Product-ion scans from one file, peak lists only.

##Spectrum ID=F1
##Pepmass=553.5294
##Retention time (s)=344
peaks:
Mz:553.5212; rel:999
Mz:307.2507; rel:18
Mz:551.7296; rel:16
Mz:551.7133; rel:9
Mz:551.6906; rel:8
END

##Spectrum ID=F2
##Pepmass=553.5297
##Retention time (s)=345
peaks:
Mz:553.5312; rel:999
Mz:307.2491; rel:11
END

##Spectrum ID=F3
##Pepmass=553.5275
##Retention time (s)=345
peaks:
Mz:551.7267; rel:999
END

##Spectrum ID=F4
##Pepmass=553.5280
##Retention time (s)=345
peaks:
Mz:553.5289; rel:999
Mz:307.2487; rel:10
Mz:551.7166; rel:6
Mz:551.6960; rel:5
END

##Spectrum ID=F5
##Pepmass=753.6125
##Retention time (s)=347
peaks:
Mz:753.6178; rel:999
END

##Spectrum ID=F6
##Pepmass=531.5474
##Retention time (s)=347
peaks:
Mz:531.5461; rel:999
Mz:513.5383; rel:714
Mz:271.3157; rel:200
Mz:495.5299; rel:163
Mz:289.3234; rel:53
Mz:483.5267; rel:19
Mz:259.3135; rel:15
Mz:514.5480; rel:15
END

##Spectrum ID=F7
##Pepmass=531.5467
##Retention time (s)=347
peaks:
Mz:531.5444; rel:999
Mz:513.5342; rel:708
Mz:271.3159; rel:189
Mz:495.5294; rel:169
Mz:289.3246; rel:47
Mz:483.5286; rel:25
Mz:514.5497; rel:22
END

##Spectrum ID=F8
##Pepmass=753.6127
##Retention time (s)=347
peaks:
Mz:753.6176; rel:999
Mz:751.1437; rel:7
Mz:751.1865; rel:6
Mz:751.1628; rel:5
Mz:751.1127; rel:5
END

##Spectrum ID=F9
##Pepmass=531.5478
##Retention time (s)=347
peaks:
Mz:531.5436; rel:999
Mz:513.5383; rel:783
Mz:495.5312; rel:273
Mz:271.3183; rel:269
Mz:289.3254; rel:105
Mz:483.5286; rel:46
Mz:259.3151; rel:42
Mz:242.2501; rel:21
Mz:514.5450; rel:21
END

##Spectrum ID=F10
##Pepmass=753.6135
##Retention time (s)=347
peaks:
Mz:751.1153; rel:999
Mz:751.1801; rel:743
Mz:482.3311; rel:728
Mz:184.0723; rel:714
Mz:751.1322; rel:684
Mz:529.4055; rel:566
END

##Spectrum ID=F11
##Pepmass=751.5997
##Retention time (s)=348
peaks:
Mz:751.6046; rel:999
Mz:749.1304; rel:6
Mz:749.1687; rel:5
END

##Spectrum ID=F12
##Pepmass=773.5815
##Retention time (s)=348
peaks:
Mz:771.0032; rel:999
Mz:771.0552; rel:946
Mz:771.0994; rel:529
END

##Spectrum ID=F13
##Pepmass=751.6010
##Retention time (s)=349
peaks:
Mz:184.0745; rel:999
Mz:515.3936; rel:686
Mz:499.3570; rel:669
Mz:749.1622; rel:612
Mz:749.1111; rel:563
Mz:749.1414; rel:475
END

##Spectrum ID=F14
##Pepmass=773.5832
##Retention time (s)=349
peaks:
Mz:771.0446; rel:999
Mz:771.0241; rel:861
Mz:502.3197; rel:622
END

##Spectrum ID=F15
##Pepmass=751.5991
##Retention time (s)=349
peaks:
Mz:751.6051; rel:999
END

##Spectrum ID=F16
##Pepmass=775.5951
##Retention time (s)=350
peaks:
Mz:775.5840; rel:999
Mz:716.5241; rel:6
Mz:773.0450; rel:6
Mz:533.3718; rel:5
END

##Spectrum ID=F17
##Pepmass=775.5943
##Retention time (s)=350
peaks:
Mz:775.5994; rel:999
END

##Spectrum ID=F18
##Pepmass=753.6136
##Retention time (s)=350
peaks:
Mz:753.6136; rel:999
Mz:751.1412; rel:6
Mz:751.1174; rel:6
Mz:751.1726; rel:5
END

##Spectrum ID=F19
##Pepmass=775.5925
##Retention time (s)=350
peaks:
Mz:775.5998; rel:999
END

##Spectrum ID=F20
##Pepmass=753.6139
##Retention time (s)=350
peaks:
Mz:753.6210; rel:999
END

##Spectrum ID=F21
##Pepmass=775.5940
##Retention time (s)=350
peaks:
Mz:775.5994; rel:999
END

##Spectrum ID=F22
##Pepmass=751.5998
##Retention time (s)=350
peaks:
Mz:184.0741; rel:999
Mz:749.1279; rel:427
Mz:749.1589; rel:291
Mz:749.0988; rel:253
Mz:749.1845; rel:238
Mz:749.0626; rel:214
END

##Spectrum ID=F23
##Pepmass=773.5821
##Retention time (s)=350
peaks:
Mz:771.0283; rel:999
END

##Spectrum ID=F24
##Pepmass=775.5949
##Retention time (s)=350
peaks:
Mz:533.3782; rel:999
Mz:716.5197; rel:653
END

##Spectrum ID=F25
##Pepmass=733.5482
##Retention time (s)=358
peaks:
Mz:733.5380; rel:999
Mz:731.1619; rel:6
Mz:731.1310; rel:6
Mz:491.3246; rel:5
END

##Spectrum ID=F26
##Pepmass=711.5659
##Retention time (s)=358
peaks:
Mz:711.5716; rel:999
Mz:570.5516; rel:22
END

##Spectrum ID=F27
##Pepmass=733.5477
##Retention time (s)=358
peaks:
Mz:731.1238; rel:999
Mz:731.1560; rel:694
Mz:491.3267; rel:684
END

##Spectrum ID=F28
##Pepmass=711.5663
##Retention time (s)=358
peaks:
Mz:711.5704; rel:999
Mz:570.5504; rel:39
END

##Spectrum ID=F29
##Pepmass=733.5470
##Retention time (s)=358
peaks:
Mz:491.3239; rel:999
Mz:731.1568; rel:694
Mz:462.2591; rel:519
Mz:731.1055; rel:502
END

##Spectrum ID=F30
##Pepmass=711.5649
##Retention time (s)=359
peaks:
Mz:711.5750; rel:999
Mz:570.5584; rel:19
Mz:709.2390; rel:6
END

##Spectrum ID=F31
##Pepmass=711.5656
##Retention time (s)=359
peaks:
Mz:570.5551; rel:999
Mz:709.2432; rel:50
Mz:709.2170; rel:46
Mz:709.1982; rel:43
Mz:709.2794; rel:42
END

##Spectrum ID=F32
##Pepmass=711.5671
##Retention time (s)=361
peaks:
Mz:711.5598; rel:999
Mz:570.5504; rel:125
END

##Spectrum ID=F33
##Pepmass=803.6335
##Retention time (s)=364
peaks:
Mz:803.6389; rel:999
Mz:802.6391; rel:5
END

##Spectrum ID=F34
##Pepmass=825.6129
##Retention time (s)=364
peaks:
Mz:766.5455; rel:999
Mz:642.5501; rel:801
Mz:675.4761; rel:279
Mz:688.4873; rel:255
END

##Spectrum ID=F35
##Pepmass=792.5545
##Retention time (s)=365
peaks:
Mz:792.5613; rel:999
Mz:651.5443; rel:103
END

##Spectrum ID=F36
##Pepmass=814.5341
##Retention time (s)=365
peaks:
Mz:814.5262; rel:999
Mz:673.5200; rel:88
Mz:771.4998; rel:69
Mz:164.0085; rel:43
Mz:705.4356; rel:8
Mz:745.4683; rel:8
Mz:120.9662; rel:7
Mz:530.2657; rel:5
END

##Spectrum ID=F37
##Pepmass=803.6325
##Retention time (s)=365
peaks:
Mz:803.6365; rel:999
Mz:802.6350; rel:8
END

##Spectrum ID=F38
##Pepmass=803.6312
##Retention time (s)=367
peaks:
Mz:803.6350; rel:999
Mz:802.6296; rel:5
END

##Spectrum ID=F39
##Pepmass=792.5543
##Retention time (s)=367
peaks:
Mz:792.5604; rel:999
Mz:651.5492; rel:121
Mz:789.9531; rel:6
Mz:789.9316; rel:6
Mz:789.9802; rel:5
END

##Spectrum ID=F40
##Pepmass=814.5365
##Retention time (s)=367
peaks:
Mz:673.5248; rel:999
Mz:771.5070; rel:462
Mz:771.4794; rel:115
Mz:745.4714; rel:71
Mz:811.8611; rel:70
Mz:705.4382; rel:59
Mz:811.8442; rel:55
Mz:651.5383; rel:53
END

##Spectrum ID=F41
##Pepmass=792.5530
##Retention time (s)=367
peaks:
Mz:792.5599; rel:999
Mz:651.5466; rel:220
Mz:341.3072; rel:8
Mz:656.4380; rel:6
Mz:789.9563; rel:5
Mz:464.3172; rel:5
END

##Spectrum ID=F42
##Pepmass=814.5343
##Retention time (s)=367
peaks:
Mz:673.5223; rel:999
Mz:771.4976; rel:548
Mz:771.5129; rel:338
Mz:705.4401; rel:82
Mz:745.4715; rel:80
Mz:651.5391; rel:69
Mz:745.4593; rel:59
Mz:771.4750; rel:58
Mz:665.4065; rel:52
Mz:443.2556; rel:43
Mz:504.3062; rel:39
Mz:705.4575; rel:38
Mz:530.2704; rel:36
Mz:678.4127; rel:33
END

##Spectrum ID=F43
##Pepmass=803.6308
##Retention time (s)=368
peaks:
Mz:803.6315; rel:999
END

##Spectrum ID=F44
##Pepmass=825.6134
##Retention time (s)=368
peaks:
Mz:642.5510; rel:999
Mz:766.5486; rel:994
Mz:822.8776; rel:385
Mz:822.9121; rel:361
Mz:688.4803; rel:315
Mz:642.5338; rel:248
END

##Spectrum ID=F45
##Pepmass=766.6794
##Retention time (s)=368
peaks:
Mz:766.6820; rel:999
Mz:193.1291; rel:6
END

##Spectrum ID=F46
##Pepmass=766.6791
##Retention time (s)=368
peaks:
Mz:766.6833; rel:999
Mz:193.1322; rel:5
END

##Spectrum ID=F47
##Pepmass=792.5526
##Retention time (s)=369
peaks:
Mz:792.5641; rel:999
Mz:651.5577; rel:41
Mz:789.9640; rel:6
END

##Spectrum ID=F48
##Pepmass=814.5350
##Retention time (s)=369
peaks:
Mz:814.5394; rel:999
Mz:673.5181; rel:6
END

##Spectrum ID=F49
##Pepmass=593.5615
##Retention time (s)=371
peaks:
Mz:593.5684; rel:999
Mz:591.6086; rel:6
END

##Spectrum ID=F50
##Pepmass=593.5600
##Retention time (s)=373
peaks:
Mz:593.5674; rel:999
Mz:591.6074; rel:6
END

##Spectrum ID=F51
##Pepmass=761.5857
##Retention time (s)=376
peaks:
Mz:761.5927; rel:999
Mz:620.5714; rel:198
Mz:663.4816; rel:9
Mz:623.4531; rel:6
END

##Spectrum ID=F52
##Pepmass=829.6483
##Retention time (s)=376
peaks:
Mz:184.0747; rel:999
Mz:515.3919; rel:482
Mz:718.5455; rel:424
Mz:826.9260; rel:380
Mz:826.9642; rel:345
Mz:826.8774; rel:318
Mz:692.5239; rel:297
Mz:691.5083; rel:269
END

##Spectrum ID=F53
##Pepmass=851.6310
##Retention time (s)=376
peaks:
Mz:792.5627; rel:999
Mz:668.5711; rel:526
Mz:740.5172; rel:132
Mz:714.5029; rel:94
Mz:701.4955; rel:93
Mz:753.5322; rel:68
Mz:713.4879; rel:64
Mz:754.5294; rel:60
Mz:848.8132; rel:55
END

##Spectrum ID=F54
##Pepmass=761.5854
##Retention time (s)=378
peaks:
Mz:761.5883; rel:999
Mz:620.5682; rel:95
Mz:620.5435; rel:6
END

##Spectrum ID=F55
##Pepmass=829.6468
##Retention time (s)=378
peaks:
Mz:829.6530; rel:999
Mz:184.0736; rel:10
END

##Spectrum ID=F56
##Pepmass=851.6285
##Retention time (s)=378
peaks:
Mz:792.5606; rel:999
Mz:668.5659; rel:730
Mz:740.5089; rel:169
END

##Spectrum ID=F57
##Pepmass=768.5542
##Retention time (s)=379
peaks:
Mz:768.5600; rel:999
Mz:627.5504; rel:45
Mz:766.0388; rel:5
Mz:766.0620; rel:5
END

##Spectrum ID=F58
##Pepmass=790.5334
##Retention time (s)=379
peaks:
Mz:790.5438; rel:999
END

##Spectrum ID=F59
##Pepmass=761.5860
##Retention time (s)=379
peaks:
Mz:620.5690; rel:999
Mz:663.4815; rel:59
Mz:623.4485; rel:45
Mz:620.5413; rel:39
Mz:332.3203; rel:26
Mz:759.0457; rel:22
Mz:332.3085; rel:22
END

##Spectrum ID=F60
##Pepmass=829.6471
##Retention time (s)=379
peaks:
Mz:184.0739; rel:999
Mz:184.0761; rel:740
Mz:826.9227; rel:517
Mz:826.8641; rel:417
Mz:826.8970; rel:398
END

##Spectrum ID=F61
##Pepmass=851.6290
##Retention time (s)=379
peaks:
Mz:792.5641; rel:999
Mz:668.5674; rel:698
Mz:848.8560; rel:212
Mz:848.8290; rel:171
Mz:740.5177; rel:159
Mz:714.4979; rel:130
END

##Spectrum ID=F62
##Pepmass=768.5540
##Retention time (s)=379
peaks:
Mz:768.5638; rel:999
Mz:627.5439; rel:109
END

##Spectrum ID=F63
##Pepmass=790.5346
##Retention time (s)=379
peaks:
Mz:790.5248; rel:999
Mz:649.5226; rel:49
Mz:164.0104; rel:35
Mz:747.5009; rel:21
Mz:679.4247; rel:7
Mz:787.9343; rel:5
Mz:787.9796; rel:5
Mz:120.9680; rel:5
END

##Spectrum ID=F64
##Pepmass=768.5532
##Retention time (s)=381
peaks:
Mz:768.5585; rel:999
Mz:627.5410; rel:214
Mz:341.3067; rel:11
Mz:630.4173; rel:8
Mz:670.4500; rel:8
Mz:766.0256; rel:5
END

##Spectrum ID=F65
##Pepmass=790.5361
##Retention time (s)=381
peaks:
Mz:649.5211; rel:999
Mz:747.5040; rel:459
Mz:164.0094; rel:380
Mz:679.4229; rel:176
Mz:640.3960; rel:126
Mz:653.4085; rel:100
Mz:787.9514; rel:91
Mz:627.5339; rel:85
Mz:504.3075; rel:85
Mz:652.3963; rel:74
Mz:486.2971; rel:62
Mz:506.2701; rel:59
Mz:524.2809; rel:54
Mz:546.3200; rel:49
END

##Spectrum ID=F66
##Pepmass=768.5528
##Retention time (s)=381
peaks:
Mz:768.5578; rel:999
Mz:627.5426; rel:111
Mz:341.3078; rel:5
END

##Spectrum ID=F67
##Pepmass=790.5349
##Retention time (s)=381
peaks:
Mz:790.5403; rel:999
Mz:649.5185; rel:8
END

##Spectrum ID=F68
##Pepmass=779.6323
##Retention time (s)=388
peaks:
Mz:779.6371; rel:999
END

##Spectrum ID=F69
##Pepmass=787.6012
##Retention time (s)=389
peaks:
Mz:787.5945; rel:999
Mz:646.5819; rel:283
Mz:649.4624; rel:27
Mz:332.3220; rel:14
Mz:689.4955; rel:12
Mz:609.4299; rel:10
Mz:677.4917; rel:6
END

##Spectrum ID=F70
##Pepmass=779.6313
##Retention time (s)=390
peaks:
Mz:777.0850; rel:999
Mz:777.0226; rel:828
Mz:777.1138; rel:809
Mz:777.0571; rel:729
END

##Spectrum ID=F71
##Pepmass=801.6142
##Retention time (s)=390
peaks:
Mz:798.9749; rel:999
Mz:799.0128; rel:772
END

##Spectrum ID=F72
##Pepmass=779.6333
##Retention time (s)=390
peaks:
Mz:777.0829; rel:999
Mz:777.0595; rel:779
Mz:527.3926; rel:546
END

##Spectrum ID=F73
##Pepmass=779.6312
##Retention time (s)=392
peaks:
Mz:779.6358; rel:999
Mz:779.6665; rel:9
END

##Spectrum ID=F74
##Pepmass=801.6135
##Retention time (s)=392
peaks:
Mz:798.9960; rel:999
END

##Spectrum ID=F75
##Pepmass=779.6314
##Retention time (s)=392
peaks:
Mz:779.6357; rel:999
Mz:777.0773; rel:5
END

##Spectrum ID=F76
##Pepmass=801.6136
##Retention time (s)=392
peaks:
Mz:801.6220; rel:999
END

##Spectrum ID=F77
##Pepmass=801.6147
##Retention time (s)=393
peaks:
Mz:798.9944; rel:999
Mz:798.9678; rel:932
END

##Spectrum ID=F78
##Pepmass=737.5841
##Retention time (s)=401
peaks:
Mz:596.5679; rel:999
Mz:596.5862; rel:169
Mz:735.1883; rel:80
Mz:735.1720; rel:67
Mz:735.1331; rel:56
END

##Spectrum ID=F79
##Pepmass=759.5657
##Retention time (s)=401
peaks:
Mz:757.0684; rel:999
Mz:757.0172; rel:961
END

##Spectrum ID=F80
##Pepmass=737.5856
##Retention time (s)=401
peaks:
Mz:596.5693; rel:999
Mz:735.1526; rel:63
Mz:473.3433; rel:51
Mz:735.1377; rel:50
Mz:735.1848; rel:47
Mz:485.3445; rel:38
END

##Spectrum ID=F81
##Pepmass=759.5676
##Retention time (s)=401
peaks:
Mz:757.0901; rel:999
Mz:757.1550; rel:834
Mz:488.3074; rel:714
END

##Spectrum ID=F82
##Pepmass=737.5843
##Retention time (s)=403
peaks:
Mz:737.5811; rel:999
Mz:596.5670; rel:67
END

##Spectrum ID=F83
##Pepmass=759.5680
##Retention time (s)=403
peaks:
Mz:759.5595; rel:999
Mz:757.0920; rel:6
Mz:757.0297; rel:5
Mz:757.0649; rel:5
END

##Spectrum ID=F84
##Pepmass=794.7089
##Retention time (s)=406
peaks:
Mz:794.7135; rel:999
END

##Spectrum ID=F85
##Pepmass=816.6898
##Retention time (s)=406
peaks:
Mz:816.7000; rel:999
END

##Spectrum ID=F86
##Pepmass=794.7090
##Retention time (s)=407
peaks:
Mz:794.7133; rel:999
END

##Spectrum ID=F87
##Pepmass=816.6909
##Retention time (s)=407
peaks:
Mz:816.6809; rel:999
Mz:256.1406; rel:15
Mz:813.9995; rel:6
END

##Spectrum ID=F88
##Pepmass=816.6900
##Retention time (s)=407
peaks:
Mz:256.1396; rel:999
Mz:814.0137; rel:312
Mz:215.1120; rel:278
END

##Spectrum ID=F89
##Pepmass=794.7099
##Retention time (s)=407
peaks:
Mz:193.1310; rel:999
Mz:234.1568; rel:247
Mz:792.1189; rel:193
END

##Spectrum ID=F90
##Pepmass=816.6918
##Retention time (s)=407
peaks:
Mz:256.1402; rel:999
Mz:813.9564; rel:205
Mz:814.0162; rel:175
Mz:215.1115; rel:172
Mz:813.9871; rel:160
Mz:814.0368; rel:158
Mz:748.5675; rel:147
Mz:814.0994; rel:104
END

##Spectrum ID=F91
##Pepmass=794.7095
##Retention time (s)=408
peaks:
Mz:193.1312; rel:999
Mz:792.0931; rel:92
END
